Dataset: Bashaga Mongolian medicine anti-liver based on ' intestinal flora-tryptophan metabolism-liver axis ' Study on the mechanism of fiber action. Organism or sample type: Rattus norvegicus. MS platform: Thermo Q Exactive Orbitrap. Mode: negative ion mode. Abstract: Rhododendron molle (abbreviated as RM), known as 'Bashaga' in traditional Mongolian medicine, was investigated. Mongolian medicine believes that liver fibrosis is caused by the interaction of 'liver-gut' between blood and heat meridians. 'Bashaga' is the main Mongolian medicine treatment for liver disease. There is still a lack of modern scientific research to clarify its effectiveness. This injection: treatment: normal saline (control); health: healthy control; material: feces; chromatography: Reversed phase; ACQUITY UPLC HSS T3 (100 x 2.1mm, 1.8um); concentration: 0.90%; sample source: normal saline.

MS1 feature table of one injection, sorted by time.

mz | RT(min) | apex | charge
461.3638 | 8.92 | 6.9e4 | -
152.8856 | 8.92 | 5.9e4 | -
515.1763 | 8.92 | 5.4e4 | -
169.8331 | 8.92 | 5.2e4 | -
116.9315 | 8.92 | 5.1e4 | -
578.2467 | 8.96 | 4.0e5 | 1
216.8803 | 8.96 | 3.9e5 | -
631.2135 | 8.96 | 3.4e5 | 1
218.8759 | 8.96 | 2.5e5 | -
433.2958 | 8.96 | 2.3e5 | 1
247.8923 | 8.96 | 2.1e5 | -
182.9185 | 8.96 | 1.8e5 | -
572.2110 | 8.96 | 1.8e5 | -
602.1992 | 8.96 | 1.4e5 | -
118.8985 | 8.96 | 1.4e5 | -
622.2556 | 8.96 | 1.4e5 | -
566.2228 | 8.96 | 1.3e5 | -
582.2328 | 8.96 | 1.2e5 | -
220.8727 | 8.96 | 1.0e5 | -
356.0471 | 8.96 | 8.7e4 | -
494.1059 | 8.96 | 7.4e4 | -
328.0524 | 8.96 | 7.1e4 | -
228.9043 | 8.96 | 6.9e4 | -
301.0332 | 8.96 | 5.4e4 | -
138.8889 | 8.96 | 5.3e4 | -
180.8393 | 8.96 | 5.2e4 | -
167.8358 | 8.96 | 4.6e4 | -
165.9157 | 8.96 | 4.5e4 | -
619.4207 | 8.96 | 4.1e4 | -
523.3094 | 8.96 | 3.8e4 | -
404.2887 | 8.99 | 2.1e5 | -
479.2836 | 8.99 | 1.5e5 | -
507.3690 | 8.99 | 1.2e5 | 1
447.3116 | 8.99 | 1.1e5 | -
605.2652 | 8.99 | 9.3e4 | -
244.8965 | 8.99 | 8.3e4 | -
297.7333 | 8.99 | 6.4e4 | -
329.0282 | 8.99 | 6.3e4 | -
352.8536 | 8.99 | 3.8e4 | -
585.4160 | 9.03 | 1.8e5 | -
293.2486 | 9.03 | 1.3e5 | -
229.9157 | 9.03 | 6.0e4 | -
243.8940 | 9.03 | 5.4e4 | -
465.3046 | 9.03 | 3.6e4 | -
160.9346 | 9.03 | 3.2e4 | -
245.9044 | 9.03 | 2.7e4 | -
389.2700 | 9.07 | 3.9e5 | 1
488.1560 | 9.07 | 1.3e5 | -
409.2960 | 9.07 | 1.2e5 | -
551.3438 | 9.07 | 1.0e5 | -
490.1522 | 9.07 | 9.7e4 | -
257.2121 | 9.07 | 8.6e4 | -
526.1292 | 9.07 | 6.5e4 | -
477.3590 | 9.07 | 3.8e4 | -
489.3589 | 9.07 | 3.7e4 | -
477.2682 | 9.07 | 2.9e4 | -
214.8589 | 9.07 | 2.6e4 | -
413.2689 | 9.10 | 1.7e5 | -
585.3521 | 9.10 | 1.3e5 | -
511.3047 | 9.10 | 1.1e5 | -
640.2922 | 9.10 | 6.6e4 | -
506.3250 | 9.10 | 5.6e4 | -
219.8623 | 9.10 | 4.8e4 | -
187.9281 | 9.10 | 4.7e4 | -
439.2852 | 9.10 | 4.5e4 | -
353.8491 | 9.10 | 4.3e4 | -
269.9066 | 9.10 | 4.0e4 | -
362.7838 | 9.10 | 3.5e4 | -
334.8637 | 9.10 | 3.4e4 | -
142.8749 | 9.10 | 3.3e4 | -
215.8681 | 9.14 | 2.9e5 | -
473.3275 | 9.14 | 2.4e5 | -
537.3201 | 9.14 | 2.3e5 | -
401.2698 | 9.14 | 1.7e5 | 1
225.8970 | 9.14 | 1.4e5 | -
252.9162 | 9.14 | 7.1e4 | -
324.8462 | 9.14 | 7.1e4 | -
535.4005 | 9.14 | 6.6e4 | -
489.3225 | 9.14 | 6.2e4 | -
244.8844 | 9.14 | 4.9e4 | -
249.8487 | 9.14 | 4.4e4 | -
120.8976 | 9.14 | 4.1e4 | -
381.3376 | 9.14 | 4.0e4 | -
549.3203 | 9.14 | 3.9e4 | -
129.0546 | 9.14 | 2.9e4 | -
125.8979 | 9.14 | 2.8e4 | -
202.9058 | 9.14 | 2.6e4 | -
152.9204 | 9.14 | 2.4e4 | -
325.2749 | 9.17 | 1.9e5 | 1
226.9088 | 9.17 | 1.4e5 | -
242.8873 | 9.17 | 1.3e5 | -
235.9258 | 9.17 | 1.2e5 | -
123.9008 | 9.17 | 1.0e5 | -
457.3326 | 9.17 | 9.1e4 | -
714.4710 | 9.17 | 7.9e4 | -
441.2317 | 9.17 | 7.5e4 | -
259.8777 | 9.17 | 7.1e4 | -
159.8591 | 9.17 | 6.0e4 | -
420.8415 | 9.17 | 3.9e4 | -
966.5744 | 9.17 | 3.2e4 | -
